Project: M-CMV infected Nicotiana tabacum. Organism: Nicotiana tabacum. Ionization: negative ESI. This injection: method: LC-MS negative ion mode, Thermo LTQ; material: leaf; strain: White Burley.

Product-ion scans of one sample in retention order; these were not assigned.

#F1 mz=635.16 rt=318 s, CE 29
[551.00,100]
[593.12,7]
[467.26,4]
[575.04,3]
[533.16,3]
[491.20,2]
[449.11,2]

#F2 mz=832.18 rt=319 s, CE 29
[699.74,100]
[741.66,83]
[742.68,52]
[700.77,47]
[756.54,40]
[697.46,38]
[671.49,10]
[709.55,10]
[670.54,8]
[768.52,6]
[770.64,6]
[710.62,5]
[577.40,5]
[769.62,5]
[698.49,3]
[537.58,3]
[683.67,3]

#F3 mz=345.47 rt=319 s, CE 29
[313.29,100]
[331.35,30]
[314.26,22]
[332.37,7]
[327.37,2]

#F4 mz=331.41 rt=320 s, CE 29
[313.23,100]
[331.32,27]
[314.28,24]

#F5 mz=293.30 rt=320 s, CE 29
[245.16,100]
[236.04,52]
[247.23,52]
[275.03,27]
[191.05,24]
[138.86,23]
[246.27,20]
[248.20,19]
[221.11,18]
[152.89,18]
[202.97,9]
[229.13,8]
[231.11,6]
[224.12,6]
[276.24,5]
[192.08,5]
[249.19,5]
[189.08,4]
[193.05,4]
[137.05,3]
[125.09,3]
[175.08,3]
[150.99,3]
[126.92,3]
[220.16,3]
[257.28,3]
[232.22,2]
[217.10,2]

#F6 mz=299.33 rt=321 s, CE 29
[281.20,100]
[280.13,75]
[253.25,52]
[297.16,28]
[172.04,27]
[254.27,25]
[170.98,25]
[282.09,23]
[282.98,16]
[227.26,16]
[155.12,14]
[299.29,12]
[255.19,12]
[267.17,8]
[279.51,7]
[156.37,7]
[157.03,6]
[256.11,6]
[284.11,6]
[169.09,5]
[126.98,5]
[238.34,5]
[296.24,5]
[252.29,5]
[199.01,5]
[128.07,5]
[239.21,4]
[237.21,4]

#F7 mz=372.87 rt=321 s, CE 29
[311.17,100]
[341.39,91]
[359.33,23]
[355.31,15]
[354.34,8]
[282.99,6]
[331.17,5]
[329.37,4]
[353.05,3]
[337.35,2]

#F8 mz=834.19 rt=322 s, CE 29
[756.45,100]
[697.53,81]
[700.72,77]
[742.73,76]
[757.52,60]
[698.55,46]
[671.42,33]
[701.78,32]
[743.71,28]
[699.66,21]
[741.62,19]
[672.64,19]
[744.77,10]
[702.73,8]
[770.58,4]
[577.43,4]
[711.56,3]
[816.49,3]
[771.56,2]
[311.29,2]
[712.83,2]

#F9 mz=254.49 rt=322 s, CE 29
[254.42,100]
[234.24,11]
[233.52,3]
[235.25,1]
[237.25,1]
[209.16,1]
[210.11,1]
[211.07,1]
[152.06,1]
[235.99,1]

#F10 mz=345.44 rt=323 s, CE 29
[313.34,100]
[331.29,28]
[314.35,22]
[332.22,8]

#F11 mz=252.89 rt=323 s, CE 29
[234.34,100]
[233.17,53]
[119.79,9]
[209.05,7]
[235.13,6]

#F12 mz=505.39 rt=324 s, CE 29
[277.17,100]
[278.15,17]
[152.74,6]
[413.16,5]
[226.92,5]

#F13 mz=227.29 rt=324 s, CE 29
[227.15,100]
[209.18,4]
[208.03,1]
[211.13,1]

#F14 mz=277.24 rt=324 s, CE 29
[233.24,100]
[275.18,31]
[259.03,30]
[234.27,15]
[178.99,6]
[260.14,5]
[257.17,4]

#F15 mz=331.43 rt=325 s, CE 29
[313.22,100]
[331.24,25]
[314.24,23]

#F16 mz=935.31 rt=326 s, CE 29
[657.23,100]
[379.24,47]
[675.21,31]
[397.22,28]
[277.28,25]
[415.14,3]
[565.38,3]
[305.06,3]
[287.18,2]
[361.28,2]

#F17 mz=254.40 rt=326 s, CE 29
[254.42,100]
[235.28,35]
[236.29,10]
[234.35,9]
[82.76,3]
[211.10,3]
[210.10,2]
[209.16,2]
[237.18,2]
[183.03,2]
[221.07,2]
[98.87,1]
[223.28,1]
[150.93,1]
[222.25,1]

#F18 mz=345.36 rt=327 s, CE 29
[313.24,100]
[331.36,29]
[314.23,23]
[332.43,8]

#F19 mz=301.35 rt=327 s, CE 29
[168.92,100]
[254.34,86]
[213.15,66]
[286.16,65]
[255.24,62]
[257.21,61]
[269.02,53]
[283.13,38]
[282.32,29]
[301.39,24]
[270.10,20]
[217.24,16]
[214.06,14]
[273.24,13]
[198.92,12]
[253.13,12]
[284.17,12]
[272.09,10]
[271.15,9]
[256.10,9]
[281.25,9]
[169.90,8]
[258.35,7]
[285.20,7]
[172.99,7]
[274.25,6]
[227.19,6]
[225.05,6]

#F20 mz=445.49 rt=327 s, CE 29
[313.33,100]
[415.34,39]
[314.31,22]
[331.33,19]
[427.41,15]
[191.03,13]
[416.41,13]
[295.31,6]
[428.32,4]
[332.27,4]

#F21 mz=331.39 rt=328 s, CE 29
[313.37,100]
[331.30,25]
[314.35,21]

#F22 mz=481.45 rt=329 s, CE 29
[409.37,100]
[244.98,20]
[410.47,18]
[253.23,5]
[425.30,3]
[152.85,3]

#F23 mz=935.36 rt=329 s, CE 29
[657.17,100]
[379.20,50]
[675.23,35]
[397.21,31]
[277.15,25]
[415.21,4]
[565.32,4]
[305.14,3]
[287.02,3]
[361.17,2]

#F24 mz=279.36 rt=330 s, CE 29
[261.21,100]
[262.35,21]
[259.16,3]
[243.18,2]

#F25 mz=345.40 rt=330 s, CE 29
[313.22,100]
[331.33,28]
[314.22,24]
[332.35,7]

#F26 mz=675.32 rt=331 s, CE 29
[397.13,100]
[415.17,33]
[305.10,7]
[235.11,5]
[286.95,4]
[277.22,3]

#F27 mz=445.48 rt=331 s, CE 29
[313.32,100]
[415.39,40]
[314.33,22]
[331.24,18]
[427.39,15]
[416.40,13]
[191.00,12]
[295.22,5]
[428.51,5]
[332.37,4]

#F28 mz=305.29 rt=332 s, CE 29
[287.20,100]

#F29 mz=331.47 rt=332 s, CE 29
[313.29,100]
[331.37,26]
[314.23,23]

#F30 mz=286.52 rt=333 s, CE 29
[266.34,100]
[239.14,80]
[286.51,66]
[267.40,45]
[271.14,31]
[265.24,26]
[269.35,22]
[149.01,21]
[245.28,21]
[240.28,17]
[205.26,12]
[268.54,11]
[150.98,10]
[139.02,7]
[217.21,7]
[228.13,6]
[229.04,6]
[256.41,5]
[259.16,5]
[179.18,5]
[270.02,4]
[210.07,4]
[137.16,4]
[190.94,4]
[96.90,3]
[109.00,3]
[230.88,3]
[242.00,3]

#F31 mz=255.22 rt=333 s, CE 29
[255.14,100]
[237.22,10]
[238.09,1]

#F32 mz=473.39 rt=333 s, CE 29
[473.34,100]
[458.41,22]
[457.37,19]
[205.14,19]
[267.07,6]
[459.38,4]
[206.07,4]
[443.30,3]
[444.37,2]
[268.11,1]
[416.25,1]
[401.20,1]
[417.37,1]

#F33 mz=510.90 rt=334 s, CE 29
[281.15,100]
[282.16,19]
[227.06,5]
[417.22,4]
[152.96,4]
[283.18,2]

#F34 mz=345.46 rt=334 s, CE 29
[313.26,100]
[331.25,28]
[314.33,23]
[332.27,8]

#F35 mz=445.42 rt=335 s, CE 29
[313.32,100]
[415.30,39]
[314.28,22]
[331.25,20]
[427.32,14]
[416.36,12]
[190.84,12]
[428.44,5]
[295.29,5]
[332.33,5]

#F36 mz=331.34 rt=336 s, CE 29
[313.23,100]
[331.26,25]
[314.25,23]

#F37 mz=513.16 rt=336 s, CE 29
[277.15,100]
[252.97,10]

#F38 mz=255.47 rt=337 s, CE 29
[255.29,100]
[237.23,16]
[211.11,3]
[238.14,2]
[195.06,1]
[212.10,1]
[234.25,1]
[236.07,1]
[209.99,1]
[198.00,1]
[149.08,1]

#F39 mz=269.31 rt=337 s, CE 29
[269.33,100]
[251.23,38]
[252.22,8]
[225.26,8]
[209.06,5]
[250.52,3]
[226.07,2]
[194.97,1]
[171.11,1]
[240.11,1]
[206.09,1]
[180.72,1]
[169.95,1]
[224.04,1]
[253.20,1]
[155.07,1]
[169.14,1]

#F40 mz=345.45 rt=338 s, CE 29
[313.18,100]
[331.32,28]
[314.26,23]
[332.39,8]

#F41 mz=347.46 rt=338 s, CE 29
[314.28,100]
[332.27,28]
[315.34,25]
[333.30,8]
[313.24,6]
[316.41,3]

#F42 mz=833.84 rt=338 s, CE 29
[699.80,100]
[741.72,89]
[700.74,72]
[742.71,68]
[701.73,38]
[743.73,34]
[553.33,22]
[391.30,14]
[255.32,8]
[744.76,7]
[702.83,7]
[697.61,6]
[756.58,6]
[571.44,6]
[554.27,5]
[241.04,5]
[577.52,5]
[671.62,4]
[279.35,4]
[698.75,3]
[392.31,3]
[297.13,2]
[815.49,2]
[770.57,2]

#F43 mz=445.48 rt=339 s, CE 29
[313.22,100]
[415.40,39]
[314.32,23]
[331.33,21]
[416.39,14]
[427.41,13]
[190.90,12]
[428.46,7]
[332.42,5]
[295.33,5]
[192.08,2]

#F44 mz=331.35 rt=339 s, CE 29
[313.37,100]
[331.25,25]
[314.35,20]

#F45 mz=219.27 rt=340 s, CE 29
[219.04,100]
[132.84,28]
[133.83,17]
[147.95,14]
[161.87,12]
[146.96,9]
[175.97,6]
[190.09,4]
[134.79,3]
[205.21,3]
[162.96,3]
[160.89,3]
[148.88,2]
[176.96,2]
[174.97,1]
[204.06,1]
[189.05,1]
[203.15,1]

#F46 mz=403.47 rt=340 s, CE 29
[387.32,100]
[313.33,80]
[388.27,31]
[331.33,17]
[314.24,14]
[148.96,11]
[332.42,4]
[385.35,3]

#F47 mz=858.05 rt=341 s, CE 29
[696.52,100]
[780.69,23]
[781.70,21]
[577.47,19]
[794.68,17]
[279.28,17]
[415.16,15]
[782.55,15]
[722.49,12]
[735.58,11]
[578.52,11]
[796.67,7]
[779.99,7]
[721.68,7]
[723.71,7]
[725.67,6]
[841.88,6]
[795.58,6]
[738.41,6]
[793.97,5]
[452.45,5]
[453.66,4]
[709.45,4]
[736.75,4]
[770.36,4]
[835.62,4]
[697.54,4]
[283.33,4]

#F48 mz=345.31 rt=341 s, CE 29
[313.25,100]
[331.33,30]
[314.21,24]
[332.36,7]

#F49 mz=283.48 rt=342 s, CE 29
[283.23,100]
[265.27,79]
[239.27,11]
[266.26,8]
[208.94,4]
[251.13,4]
[220.78,3]
[144.87,3]
[268.03,2]
[222.17,2]

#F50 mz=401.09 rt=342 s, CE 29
[383.41,100]
[326.51,55]
[369.25,41]
[356.41,35]
[311.15,35]
[401.19,34]
[382.40,33]
[370.43,26]
[283.33,24]
[357.38,23]
[340.41,17]
[386.33,16]
[269.08,16]
[358.31,14]
[372.48,12]
[208.85,12]
[332.11,11]
[341.22,11]
[384.47,10]
[325.41,10]
[344.10,9]
[146.09,9]
[309.13,9]
[373.14,8]
[272.43,8]
[268.07,8]
[359.23,8]
[368.21,8]

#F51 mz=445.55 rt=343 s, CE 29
[313.36,100]
[415.45,37]
[331.31,19]
[314.33,19]
[427.43,14]
[416.41,12]
[190.99,12]
[428.43,5]
[295.27,5]
[332.36,4]
